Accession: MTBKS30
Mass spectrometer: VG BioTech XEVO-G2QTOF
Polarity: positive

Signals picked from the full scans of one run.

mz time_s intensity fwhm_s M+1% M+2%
91.503 582 3.1e2 14 - -
354.407 582 1.5e2 1 - -
156.988 583 2.4e2 2 - -
101.072 583 1.6e2 2 - -
158.961 583 1.9e2 2 - -
171.150 583 1.2e2 7 - -
114.017 583 1.1e2 3 - -
255.233 583 2.7e2 2 - -
128.107 583 1.5e2 2 - -
284.905 583 1.2e2 3 - -
112.516 584 2.6e2 4 11 -
381.076 584 1.3e2 2 - -
220.541 584 1.2e2 3 - -
149.933 584 1.1e2 2 - -
279.231 584 2.2e2 2 - -
281.244 584 2.0e2 1 - -
151.036 584 1.3e2 4 - -
112.520 584 3.2e2 7 - -
141.981 584 2.7e2 1 - -
90.495 584 1.2e2 1 - -
255.231 585 3.4e2 3 - -
156.989 585 2.1e2 2 - -
184.981 587 3.7e2 3 - -
223.996 587 1.2e2 3 - -
381.071 587 1.1e2 4 - -
186.982 587 4.4e2 3 - -
223.987 587 2.8e2 2 - -
110.019 587 2.3e2 3 - -
148.060 587 2.3e2 8 - -
101.069 587 1.2e2 4 - -
449.104 588 1.3e2 3 - -
279.232 588 2.0e2 2 - -
381.080 588 1.9e2 2 - -
151.039 588 1.2e2 1 - -
648.200 588 1.8e2 5 - -
449.112 588 1.6e2 3 - -
141.983 589 2.1e2 4 - -
182.964 589 1.4e2 2 - -
195.991 589 1.3e2 2 - -
158.959 589 1.3e2 3 - -
139.987 589 4.7e2 6 - -
224.164 589 2.1e2 2 - -
131.533 589 1.7e2 4 - -
186.986 589 2.0e2 3 - -
281.248 590 2.6e2 8 - -
648.222 590 1.9e2 3 - -
156.992 590 1.2e2 2 - -
284.912 590 1.2e2 2 - -
153.960 590 1.2e2 1 - -
195.989 590 1.1e2 3 - -
227.201 590 1.1e2 3 - -
113.016 590 3.2e2 1 - -
130.049 590 2.6e2 7 - -
496.339 590 2.5e2 4 - -
279.234 590 1.9e2 1 - -
160.097 591 1.2e2 3 - -
187.126 591 1.1e2 3 - -
355.100 591 1.7e2 2 - -
110.022 591 1.4e2 2 - -
165.983 591 1.2e2 3 - -
510.180 592 1.4e2 2 - -
176.089 592 1.1e2 2 - -
142.991 592 1.1e2 3 - -
112.518 592 3.3e2 5 - -
91.502 592 1.8e2 3 - -
496.328 592 1.4e2 2 - -
251.142 592 2.7e2 5 - -
297.242 592 1.4e2 2 - -
109.521 592 1.4e2 1 - -
163.040 592 3.6e2 4 - -
131.532 592 2.2e2 3 - -
223.992 592 1.3e2 3 - -
149.935 592 1.2e2 1 - -
195.994 593 1.3e2 3 - -
156.990 593 2.5e2 2 - -
224.164 593 2.2e2 6 - -
648.215 593 2.0e2 3 - -
141.983 593 2.1e2 2 - -
355.108 594 1.2e2 3 - -
283.252 594 1.3e2 3 - -
90.508 594 3.9e2 5 - -
158.961 594 2.0e2 6 - -
148.061 595 2.4e2 2 - -
160.981 595 1.2e2 1 - -
185.990 595 1.1e2 1 - -
223.988 595 2.0e2 1 - -
297.249 595 1.2e2 2 - -
283.258 595 1.1e2 4 - -
171.146 595 1.1e2 4 - -
220.538 595 1.1e2 1 - -
149.928 595 1.6e2 2 - -
279.230 595 1.4e2 4 - -
132.530 595 1.3e2 2 - -
381.092 595 1.2e2 3 - -
279.234 596 1.9e2 5 - -
648.201 596 1.6e2 2 - -
139.987 597 3.9e2 7 - -
94.045 597 3.0e2 3 - -
101.070 597 2.5e2 3 - -
109.522 597 1.2e2 2 - -
113.017 597 3.2e2 2 - -
648.223 597 2.2e2 5 - -
381.075 597 1.4e2 3 - -
139.040 598 1.4e2 2 - -
190.956 598 2.1e2 1 - -
182.963 598 2.0e2 2 - -
156.989 598 1.4e2 3 - -
284.912 598 1.3e2 1 - -
160.979 598 1.1e2 3 - -
85.077 598 1.4e2 2 - -
188.958 598 1.3e2 6 - -
114.016 598 1.3e2 1 - -
186.981 598 3.3e2 4 - -
283.267 598 1.8e2 3 - -
143.956 599 1.7e2 2 - -
224.157 599 1.2e2 3 - -
91.500 599 1.1e2 2 - -
648.211 599 3.0e2 5 - -
281.242 599 2.0e2 2 - -
142.987 599 1.2e2 3 - -
140.997 600 2.4e2 2 - -
381.086 600 1.7e2 2 - -
142.991 600 1.3e2 2 - -
104.106 600 1.1e2 3 - -
131.534 600 1.8e2 2 - -
128.108 600 1.5e2 3 - -
171.150 600 1.5e2 1 - -
186.977 600 2.3e2 1 - -
251.140 600 2.0e2 1 - -
141.981 600 2.0e2 2 - -
355.100 600 1.4e2 2 - -
147.931 600 1.1e2 2 - -
186.984 601 2.0e2 2 - -
130.050 601 2.5e2 1 - -
158.959 601 1.4e2 2 - -
163.038 601 3.6e2 4 - -
139.990 602 3.9e2 2 - -
131.534 602 2.4e2 3 - -
153.129 602 1.7e2 2 - -
281.247 602 1.6e2 2 - -
151.034 602 1.5e2 2 - -
110.020 602 2.1e2 8 - -
284.915 602 1.4e2 4 - -
190.957 602 1.2e2 4 - -
176.090 602 1.1e2 2 - -
297.240 602 1.3e2 2 - -
131.530 602 2.0e2 2 - -
279.237 602 1.9e2 2 - -
381.082 602 1.1e2 1 - -
283.257 603 1.7e2 4 - -
195.993 603 1.3e2 3 - -
160.095 603 1.2e2 3 - -
85.074 603 1.6e2 3 - -
317.118 603 1.4e2 1 - -
279.158 603 3.1e2 6 - -
279.226 603 2.4e2 1 - -
91.508 603 1.6e2 1 - -
355.101 603 1.1e2 2 - -
140.999 604 1.8e2 1 - -
381.085 604 1.6e2 3 - -
99.510 604 1.2e2 2 - -
149.017 604 2.3e2 2 - -
91.011 604 1.1e2 1 - -
171.149 604 1.4e2 3 - -
101.072 604 1.2e2 3 - -
147.932 604 1.1e2 2 - -
224.167 604 2.4e2 2 - -
140.994 604 1.8e2 2 - -
156.988 604 1.7e2 3 - -
128.105 604 1.4e2 1 - -
186.978 605 3.1e2 5 - -
148.060 605 2.5e2 4 - -
188.960 605 1.2e2 3 - -
102.035 605 1.3e2 4 - -
279.165 605 3.1e2 3 - -
223.987 605 2.7e2 2 - -
608.290 605 1.2e2 5 - -
156.991 606 2.2e2 4 - -
317.110 606 2.1e2 3 - -
182.961 606 1.7e2 5 - -
139.985 606 4.0e2 6 - -
205.087 606 1.4e2 3 - -
91.005 606 1.4e2 3 - -
256.917 606 1.2e2 4 - -
188.954 606 1.1e2 5 - -
110.020 608 2.6e2 3 - -
149.933 608 1.6e2 8 - -
147.077 608 1.5e2 4 - -
90.509 608 3.4e2 3 - -
281.247 608 1.3e2 3 - -
91.501 608 1.2e2 3 - -
85.077 609 1.1e2 3 - -
141.985 609 1.7e2 4 - -
101.069 609 1.8e2 5 - -
186.986 610 2.5e2 2 - -
188.962 610 1.1e2 1 - -
171.147 610 1.3e2 4 - -
147.930 610 1.5e2 3 - -
130.052 610 3.0e2 2 - -
158.960 610 1.3e2 1 - -
